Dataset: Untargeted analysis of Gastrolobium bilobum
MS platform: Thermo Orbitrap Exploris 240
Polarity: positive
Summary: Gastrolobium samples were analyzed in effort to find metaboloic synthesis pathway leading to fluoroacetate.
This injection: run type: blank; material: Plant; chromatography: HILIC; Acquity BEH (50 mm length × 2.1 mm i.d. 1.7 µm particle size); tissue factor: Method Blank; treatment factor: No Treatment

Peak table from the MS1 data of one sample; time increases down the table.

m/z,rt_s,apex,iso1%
273.1345,76,4.1e4,-
56.0495,76,2.2e6,-
82.0525,76,1.2e6,-
79.0290,76,7.4e5,-
90.0913,76,3.1e5,-
178.8808,76,3.8e4,-
88.1120,76,2.2e6,-
60.0444,76,5.8e5,-
296.1505,76,8.1e4,-
70.0651,76,5.1e5,-
221.1698,76,2.9e5,36
186.9809,76,1.2e5,-
212.0697,76,7.8e4,-
314.1613,76,5.8e4,-
232.1469,76,4.5e4,-
278.0670,76,1.3e5,-
227.0299,76,9.5e4,-
202.1802,76,7.0e4,-
198.1601,77,7.5e4,-
55.0417,77,1.3e6,-
100.1120,77,7.3e5,-
113.1072,77,4.6e5,-
89.1154,77,1.4e5,-
81.0404,77,1.2e5,-
446.2367,77,5.5e4,-
120.1018,77,4.4e4,-
94.0525,77,4.1e5,-
111.0916,77,3.3e5,-
196.1696,77,4.0e4,-
168.1618,77,3.9e4,-
56.0495,78,2.2e6,-
66.0338,78,6.9e5,-
82.0481,78,5.3e5,-
232.1695,78,6.1e4,-
88.1120,78,1.8e6,-
79.9897,78,7.9e4,-
146.0811,78,5.5e4,-
180.9897,78,4.9e4,-
241.2036,78,1.4e5,46
82.0528,78,7.4e5,-
117.1134,78,6.9e4,-
364.3421,78,6.4e4,-
279.1928,78,6.0e4,-
89.0790,78,5.5e4,-
273.1347,78,4.3e4,-
393.3387,78,4.6e4,-
238.1648,78,4.1e4,-
290.1613,78,4.0e4,-
55.0416,78,1.3e6,-
231.1240,78,9.7e4,-
348.2142,78,1.9e5,-
100.1120,79,8.3e5,-
272.1700,79,4.3e4,-
408.3680,79,6.2e4,-
201.1598,79,5.5e4,-
482.4043,79,4.6e4,-
88.1120,79,1.7e6,-
130.0974,79,7.4e4,-
75.1025,79,7.4e4,-
125.1072,79,4.8e4,-
377.2196,79,4.4e4,-
242.0963,79,4.4e4,-
115.1229,79,5.5e5,-
183.1240,79,9.3e4,-
178.0356,79,5.2e4,-
432.2378,79,2.5e5,-
271.0878,79,1.9e5,26
184.1080,79,1.5e5,-
272.0863,79,8.4e4,-
83.0603,79,1.8e6,-
270.0893,79,2.2e5,-
100.1120,79,8.8e5,-
88.0756,79,7.3e5,-
241.2035,79,8.5e4,-
90.0661,79,6.3e4,-
156.1131,79,6.0e4,-
133.0719,80,1.3e6,3
178.1298,80,2.7e5,-
177.1093,80,8.0e4,-
70.0651,80,1.2e6,-
79.0290,80,7.1e5,-
171.0278,80,5.5e5,-
61.0396,80,1.6e5,-
230.2478,80,7.4e4,-
173.0258,80,6.7e4,-
232.9967,80,6.1e4,-
119.0895,80,5.1e4,-
113.1072,80,6.5e5,-
227.1753,80,6.6e4,-
376.2117,80,5.5e4,-
167.0941,80,4.1e4,-
56.0496,80,1.8e6,-
97.0759,80,2.4e5,-
102.1294,80,1.1e5,-
338.3414,80,6.3e4,-
116.1263,80,7.0e4,-
114.0913,80,6.0e4,-
438.3790,80,5.7e4,-
272.1700,80,5.0e4,-
340.7457,80,4.6e4,-
88.1120,80,1.5e6,-
209.9459,80,7.5e4,-
55.0417,81,1.5e6,-
113.1072,81,7.5e5,-
79.0290,81,6.2e5,-
75.0934,81,2.0e5,-
158.1539,81,5.4e4,-
214.2528,81,4.8e4,-
115.1229,81,5.7e5,-
107.9667,81,6.1e4,-
394.3517,81,5.4e4,-
88.0756,81,6.8e5,-
234.0975,81,6.4e4,-
350.3264,81,5.8e4,-
275.2775,81,4.6e4,-
60.0638,81,1.8e6,-
88.1120,81,1.4e6,-
118.0861,81,7.1e5,-
184.1443,81,7.0e4,-
67.0372,81,4.6e4,-
195.1855,81,4.4e4,-
82.0525,81,1.2e6,-
79.0290,81,6.8e5,-
88.0756,81,6.5e5,-
239.2310,81,5.5e4,-
244.2271,81,4.8e4,-
80.0369,81,2.1e6,-
100.1120,81,9.3e5,-
279.1926,81,7.7e4,-
257.2336,81,6.5e4,-
314.1611,81,6.4e4,-
103.1310,82,4.6e5,-
412.2565,82,9.8e4,-
433.2413,82,7.3e4,-
273.1539,82,6.6e4,-
370.2950,82,6.4e4,-
189.1021,82,5.2e4,-
313.1771,82,2.7e5,-
223.1439,82,1.1e5,-
168.1130,82,5.3e4,-
88.0756,82,6.9e5,-
58.0652,82,1.1e5,-
128.1433,82,8.2e4,-
332.3311,82,6.6e4,-
302.1963,82,4.8e4,-
196.1542,82,5.5e4,-
172.9562,82,5.0e4,-
82.0525,82,9.2e5,-
354.2037,82,1.0e5,-
338.3415,82,6.2e4,-
100.1120,83,9.3e5,-
306.2037,83,2.7e5,22
206.1399,83,1.8e5,-
124.1120,83,9.2e4,-
286.0644,83,8.2e4,-
157.1335,83,6.4e4,-
124.0898,83,6.2e4,-
446.2369,83,5.1e4,-
83.0603,83,1.8e6,-
82.0525,83,1.0e6,-
55.0372,83,9.9e5,-
102.1293,83,1.1e5,-
100.1120,83,9.6e5,-
248.1506,83,3.1e5,-
170.1287,83,1.1e5,-
56.0450,83,7.9e4,-
113.1072,83,8.5e5,-
102.1300,83,7.6e4,-
179.0638,83,6.0e4,-
115.1229,83,7.2e5,10
88.0756,83,6.8e5,-
87.0916,83,2.9e5,-
271.0879,83,1.1e5,-
289.1771,83,8.0e4,-
140.1263,83,6.6e4,-
265.6066,83,5.7e4,-
158.1539,83,4.7e4,-
308.1911,84,1.6e5,-
226.0121,84,5.8e4,-
79.0290,84,7.9e5,-
55.0309,84,1.4e5,-
81.0404,84,1.2e5,-
144.1131,84,1.0e5,-
83.0603,84,1.9e6,-
295.1666,84,8.6e4,-
314.1807,84,6.3e4,-
394.3516,84,5.0e4,-
118.0862,84,8.0e5,-
249.1346,84,2.8e5,-
270.0893,84,1.1e5,-
214.2529,84,6.3e4,-
266.1808,84,1.1e6,-
393.3390,84,3.9e4,-
80.0370,84,1.6e6,-
88.1120,84,1.3e6,-
115.1229,84,7.9e5,-
230.2477,84,7.2e4,-
56.0131,84,6.3e4,-
83.0603,84,2.1e6,-
255.1055,84,6.2e5,30
68.0450,84,1.9e5,-
208.1214,84,6.5e4,-
307.1877,85,8.6e5,-
505.2104,85,1.7e5,-
114.1106,85,9.2e4,-
227.1754,85,5.5e4,-
507.2073,85,1.3e5,-
75.1025,85,1.3e5,-
76.1031,85,7.7e4,-
213.2155,85,7.7e4,-
175.1311,85,6.5e4,-
156.1131,85,5.0e4,-
124.0870,85,1.1e6,-
102.1295,85,1.5e5,-
157.1335,85,5.2e4,-
202.1802,85,7.8e4,-
254.6091,85,8.6e5,-
73.0760,85,1.0e5,-
88.1120,85,1.3e6,-
199.2167,85,7.8e4,-
214.2527,85,7.0e4,-
171.1808,86,7.2e4,-
332.3312,86,6.2e4,-
100.1120,86,1.1e6,-
88.0756,86,7.7e5,-
126.1364,86,7.5e4,-
55.0372,86,9.6e5,-
95.0603,86,1.9e6,-
82.0525,86,8.5e5,-
166.1020,86,7.6e4,-
371.2302,86,5.2e5,-
243.1827,86,9.0e4,-
141.9587,86,6.7e4,-
115.1229,86,7.8e5,-
113.1072,87,9.0e5,-
56.0131,87,6.8e4,-
88.0756,87,7.3e5,-
156.1131,87,7.3e4,-
146.0811,87,6.8e4,-
95.0603,87,1.9e6,-
124.0868,87,1.1e6,-
100.1120,87,9.8e5,-
81.0459,87,2.4e5,-
68.0495,87,1.9e5,-
195.1856,87,6.5e4,-
293.1723,87,6.1e4,-
118.0862,87,9.8e5,-
279.1928,87,7.5e4,-
201.1598,87,7.3e4,-
296.1504,87,5.6e4,-
88.1120,87,1.1e6,-
115.1229,87,7.5e5,-
221.1699,87,1.2e5,-
82.0525,87,1.1e6,-
114.0913,87,8.3e4,-
160.1808,87,6.1e4,-
55.0372,88,1.0e6,-
88.0756,88,7.6e5,-
76.1031,88,9.4e4,-
370.2950,88,6.5e4,-
304.2998,88,5.5e4,-
139.1229,88,4.9e5,-
294.1673,88,1.5e5,-
133.0793,88,9.8e4,-
289.1770,88,5.6e4,-
372.2334,88,1.4e5,-
239.2311,88,1.2e5,-
185.1648,88,1.2e5,-
267.1838,88,9.4e4,-
214.2530,88,6.8e4,-
178.8808,88,5.6e4,-
227.1754,88,7.6e4,-
56.0503,88,7.0e4,-
208.1215,88,6.7e4,-
209.9460,88,8.3e4,-
412.2568,88,6.5e4,-
194.1387,89,1.7e5,-
404.2068,89,8.0e4,-
88.1120,89,1.2e6,-
227.0332,89,1.5e5,-
119.0895,89,1.0e5,-
128.1433,89,7.9e4,-
370.2460,89,7.6e4,-
201.2326,89,7.0e4,-
141.9585,89,5.4e4,-
145.1699,89,4.6e5,-
241.2467,89,6.7e4,-
124.0868,89,1.0e6,-
388.2543,89,8.3e4,-
167.1497,89,7.9e4,-
143.1542,89,1.3e6,-
231.1241,90,9.3e4,-
157.1529,90,6.0e4,-
56.0495,90,2.2e6,-
80.0369,90,1.9e6,-
83.0603,90,1.8e6,-
95.0603,90,1.6e6,-
55.0417,90,1.4e6,-
82.0525,90,9.3e5,-
227.0318,90,1.7e5,-
100.1120,90,1.2e6,-
370.2953,90,8.4e4,-
187.1804,90,8.2e4,-
171.1900,90,4.6e4,-
113.1072,90,1.0e6,-
238.2278,90,4.9e5,-
156.1131,90,7.8e4,-
202.1803,90,7.6e4,-
319.1667,90,6.8e4,-
166.1019,90,6.1e4,-
118.0862,90,1.1e6,-
60.0444,90,8.4e5,-
88.0756,90,8.1e5,-
176.1393,90,5.2e5,-
115.1229,90,9.5e5,-
208.1273,90,4.5e5,-
117.1134,90,1.3e5,-
266.1740,90,1.1e5,-
238.1649,90,7.5e4,-
64.0158,91,6.2e5,-
83.0603,91,2.2e6,-
95.0603,91,1.9e6,-
88.1120,91,1.1e6,-
262.1049,91,7.3e4,-
80.0369,91,1.8e6,-
261.1064,91,7.4e4,-
296.1505,91,4.9e4,-
208.1215,91,9.5e4,-
263.0441,91,1.5e5,-
412.2566,91,5.6e4,-
55.0416,91,1.2e6,-
82.0525,91,1.1e6,-
171.1855,92,2.1e6,-
240.2434,92,3.9e5,19
173.2012,92,3.6e5,-
212.1494,92,6.6e4,-
143.1542,92,1.3e6,-
344.2280,92,1.2e5,-
157.1335,92,1.1e5,-
116.1263,92,8.9e4,-
80.0371,92,1.4e6,-
177.1017,92,1.8e5,-
187.1804,92,1.0e5,-
153.0900,92,1.0e5,-
238.1649,92,7.1e4,-
172.1889,93,2.9e5,-
284.2066,93,8.2e4,-
388.2544,93,7.0e4,-
55.0417,93,1.3e6,-
372.2336,93,8.8e4,-
128.1434,93,8.7e4,-
146.0811,93,7.9e4,-
118.0862,93,1.2e6,-
266.1740,93,1.0e5,-
101.0709,93,8.6e4,-
306.2037,93,7.6e4,-
241.2468,93,7.7e4,-
113.1072,94,1.0e6,-
64.0158,94,7.3e5,-
103.1310,94,6.6e5,-
57.0528,94,9.0e4,-
178.1003,94,6.8e4,-
80.0369,94,1.7e6,-
95.0603,94,1.7e6,-
82.0525,94,9.1e5,-
88.0756,94,8.4e5,-
75.0553,94,8.5e4,-
350.3263,94,7.6e4,-
298.1855,94,7.3e4,-
201.1597,94,6.9e4,-
72.0808,94,6.6e5,-
185.1648,94,9.9e4,-
169.1652,94,7.9e4,-
107.9668,94,6.9e4,-
199.1051,94,3.3e5,-
73.0760,94,6.6e4,-
314.1809,94,8.5e4,-
130.0975,94,6.1e4,-
113.1072,94,9.6e5,-
115.1229,94,9.0e5,-
83.0603,95,1.7e6,-
100.1120,95,1.2e6,-
82.0525,95,9.6e5,-
195.1857,95,8.9e4,-
202.0825,95,3.8e4,-
247.1665,95,3.3e5,-
117.1385,95,2.1e5,-
306.2036,95,7.8e4,-
125.1072,95,7.2e4,-
60.0637,95,2.0e6,-
143.1542,95,1.3e6,-
304.2998,95,7.3e4,-
64.0157,95,9.6e5,-
187.1804,95,9.6e4,-
167.1496,95,8.0e4,-
83.0603,95,1.7e6,-
265.1701,95,1.3e5,-
133.0794,95,7.9e4,-
55.0416,95,1.1e6,-
118.0862,96,1.4e6,-
